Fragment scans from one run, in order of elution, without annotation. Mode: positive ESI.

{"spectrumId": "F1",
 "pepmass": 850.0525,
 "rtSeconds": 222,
 "peakList": [[809.0193, 21], [808.0010, 100], [675.9747, 43], [656.0407, 22], [473.9661, 22], [412.9408, 24], [328.9657, 20], [319.9375, 22], [297.0288, 22], [287.3603, 20]]}

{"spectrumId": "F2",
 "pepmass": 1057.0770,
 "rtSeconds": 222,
 "peakList": [[944.9908, 52], [944.0098, 100], [488.9491, 24], [462.0739, 24], [367.8349, 25], [358.0564, 24], [205.0783, 35], [157.9899, 25], [136.0719, 47], [114.1021, 27]]}

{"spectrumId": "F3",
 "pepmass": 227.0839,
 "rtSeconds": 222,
 "peakList": [[197.1167, 31], [196.9826, 30], [185.1217, 32], [185.0694, 100], [167.0605, 70], [142.0597, 34], [140.0461, 60], [139.8998, 31], [99.9530, 30], [47.9142, 31]]}

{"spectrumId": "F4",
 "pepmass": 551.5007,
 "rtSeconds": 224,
 "peakList": [[549.3593, 35], [442.4903, 39], [371.9191, 32], [325.1347, 50], [309.1176, 47], [307.1267, 100], [268.9306, 37], [237.9632, 50], [139.1193, 31], [95.0093, 33]]}

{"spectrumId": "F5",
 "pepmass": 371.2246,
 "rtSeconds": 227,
 "peakList": [[369.3138, 22], [253.1058, 21], [228.1508, 36], [199.1226, 32], [171.0919, 34], [158.0998, 46], [156.0823, 32], [145.0857, 32], [144.0805, 100], [65.9472, 21]]}

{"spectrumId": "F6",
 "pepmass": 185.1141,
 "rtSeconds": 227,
 "peakList": [[146.8992, 18], [144.0815, 52], [143.0749, 100], [142.0770, 26], [130.0670, 18], [127.0574, 18], [116.0634, 18], [114.9511, 19], [103.0537, 26], [100.0665, 23]]}

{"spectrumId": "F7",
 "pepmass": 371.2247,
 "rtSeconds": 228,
 "peakList": [[246.1346, 21], [158.0968, 44], [154.0670, 20], [151.0997, 24], [145.0836, 20], [144.1072, 21], [144.0791, 100], [130.0586, 22], [123.1182, 33], [97.9928, 24]]}

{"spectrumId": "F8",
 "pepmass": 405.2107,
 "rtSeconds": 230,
 "peakList": [[360.1723, 59], [354.1931, 100], [305.1617, 61], [282.8404, 64], [271.1459, 73], [206.1188, 66], [190.1023, 58], [178.0975, 58], [171.0815, 60], [133.0667, 63]]}

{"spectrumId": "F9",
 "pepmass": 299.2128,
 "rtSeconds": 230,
 "peakList": [[299.2109, 100], [255.1871, 35], [254.1901, 37], [212.1413, 36], [210.1398, 40], [199.1317, 27], [198.1250, 47], [185.1190, 57], [184.1098, 63], [183.1063, 43]]}

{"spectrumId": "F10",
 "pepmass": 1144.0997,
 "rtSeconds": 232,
 "peakList": [[981.8295, 14], [944.9900, 16], [943.9780, 33], [833.5396, 16], [762.6662, 14], [688.7065, 17], [606.7887, 17], [421.3062, 17], [224.0905, 17], [223.0952, 100]]}

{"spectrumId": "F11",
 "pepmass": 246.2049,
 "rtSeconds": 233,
 "peakList": [[246.2046, 53], [230.1749, 50], [229.1712, 94], [189.1384, 100], [175.1484, 63], [161.1328, 37], [160.1239, 38], [145.1025, 86], [133.1007, 45], [119.0869, 28]]}

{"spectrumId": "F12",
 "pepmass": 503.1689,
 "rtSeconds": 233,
 "peakList": [[265.0830, 10], [264.0844, 32], [263.0802, 100], [260.9486, 6], [258.8470, 6], [249.1318, 7], [239.7473, 6], [223.0945, 7], [221.9515, 7], [93.0715, 7]]}

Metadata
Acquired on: maXis
Run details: extract: methanol; dose: 10 µM; run type: standard
Project: NIH Pharmacologically Active Library
MassIVE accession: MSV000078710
